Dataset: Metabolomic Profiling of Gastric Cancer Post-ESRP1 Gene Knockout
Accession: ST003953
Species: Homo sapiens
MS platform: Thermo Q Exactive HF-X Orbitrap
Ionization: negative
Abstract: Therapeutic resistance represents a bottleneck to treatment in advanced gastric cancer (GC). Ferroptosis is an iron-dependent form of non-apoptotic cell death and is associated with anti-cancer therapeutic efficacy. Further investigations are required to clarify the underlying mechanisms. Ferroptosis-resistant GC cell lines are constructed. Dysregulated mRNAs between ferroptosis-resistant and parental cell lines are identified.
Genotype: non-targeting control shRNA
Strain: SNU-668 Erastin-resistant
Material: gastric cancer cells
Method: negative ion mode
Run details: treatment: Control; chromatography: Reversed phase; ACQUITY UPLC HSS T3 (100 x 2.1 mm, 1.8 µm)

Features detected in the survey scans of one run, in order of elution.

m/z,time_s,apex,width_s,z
270.0204,106,3.4e5,11,-
104.9528,106,1.6e6,2,-
158.9777,106,1.1e6,20,-
249.0491,106,3.8e5,7,-
300.0465,106,3.7e5,9,-
333.0937,107,3.1e5,7,-
180.9724,107,3.2e5,27,-
80.9738,108,2.1e6,3,-
174.0012,109,3.5e5,6,-
128.9586,109,1.3e6,25,-
82.9708,110,8.9e5,5,-
160.9347,110,3.9e5,19,-
326.9100,111,3.0e5,3,-
170.8324,111,4.1e5,5,-
324.9129,111,3.6e5,3,-
134.8937,112,1.4e6,12,-
104.0342,112,7.6e5,4,-
226.9656,112,2.8e5,13,-
80.9738,112,2.2e6,4,-
136.8907,112,4.4e5,9,-
132.0292,112,1.5e6,3,1
89.0083,112,6.5e5,1,-
130.0867,113,2.0e6,2,-
104.0342,113,7.8e5,4,-
94.9239,114,3.1e6,1,-
80.9738,114,2.0e6,3,-
131.0452,114,1.3e6,10,-
155.8646,114,7.3e5,12,-
90.0266,114,1.4e6,2,-
153.8676,114,1.1e6,14,-
280.0351,114,3.3e5,10,-
228.0638,115,1.5e6,53,-
132.0292,116,1.8e6,4,-
130.0863,116,1.9e6,5,-
145.0609,116,8.5e5,9,-
242.0798,116,4.4e5,12,-
80.9738,117,2.3e6,4,-
82.9708,118,1.0e6,12,-
607.0766,118,4.9e5,65,1
132.9452,118,1.6e6,3,-
154.9148,118,3.1e5,18,-
176.9352,119,3.7e5,13,-
196.8107,119,4.1e5,55,-
80.9737,119,2.3e6,7,-
193.8149,119,1.1e6,79,-
92.9271,119,2.7e6,2,-
108.9008,119,6.5e5,2,-
93.0068,119,4.7e5,118,-
192.8888,119,3.2e5,13,-
142.9143,119,2.8e5,36,-
301.0563,120,4.1e5,13,1
132.9453,120,1.5e6,5,-
91.0182,120,5.9e5,1,-
190.8917,121,3.5e5,16,-
92.9270,121,2.4e6,1,-
130.0863,121,1.9e6,8,-
210.9495,122,3.3e5,24,-
89.0079,122,7.2e5,4,-
89.0380,122,5.8e5,2,-
94.9239,122,1.6e6,18,-
200.9206,123,4.1e5,23,-
125.8721,123,4.3e5,59,-
251.8627,125,3.6e5,20,-
201.8014,125,2.2e6,79,1
157.8621,125,1.7e6,57,-
215.8857,125,1.5e6,29,1
184.9435,125,3.6e5,24,-
132.9453,125,1.2e6,4,-
124.8902,125,2.9e5,32,-
249.8656,126,3.3e5,22,-
213.8887,126,2.3e6,29,-
82.9708,126,9.0e5,18,-
127.8692,126,3.1e5,30,-
80.9737,127,1.9e6,5,-
182.9464,127,4.7e5,28,-
122.8931,127,8.4e5,20,-
146.9695,127,4.8e5,41,-
360.1408,128,6.9e5,13,1
217.8828,128,2.9e5,18,-
208.9529,128,2.9e5,22,-
198.8077,129,5.5e5,57,-
154.8976,129,3.4e5,30,-
159.8592,129,1.0e6,42,-
78.9580,130,2.3e6,1,-
130.0863,130,1.8e6,4,-
80.9737,132,1.5e6,2,-
130.0867,132,1.5e6,1,-
130.0866,133,1.7e6,1,-
92.9269,133,1.6e6,3,-
122.8931,133,7.5e5,35,-
90.0269,134,1.3e6,2,-
117.9276,134,5.8e5,37,-
78.9579,136,1.7e6,7,-
103.0390,136,7.1e5,10,-
102.9557,136,1.3e6,36,-
91.0190,136,6.3e5,3,-
91.0048,137,5.9e5,1,-
90.9858,137,5.3e5,5,-
217.1189,139,3.7e5,11,-
89.0081,140,6.4e5,1,-
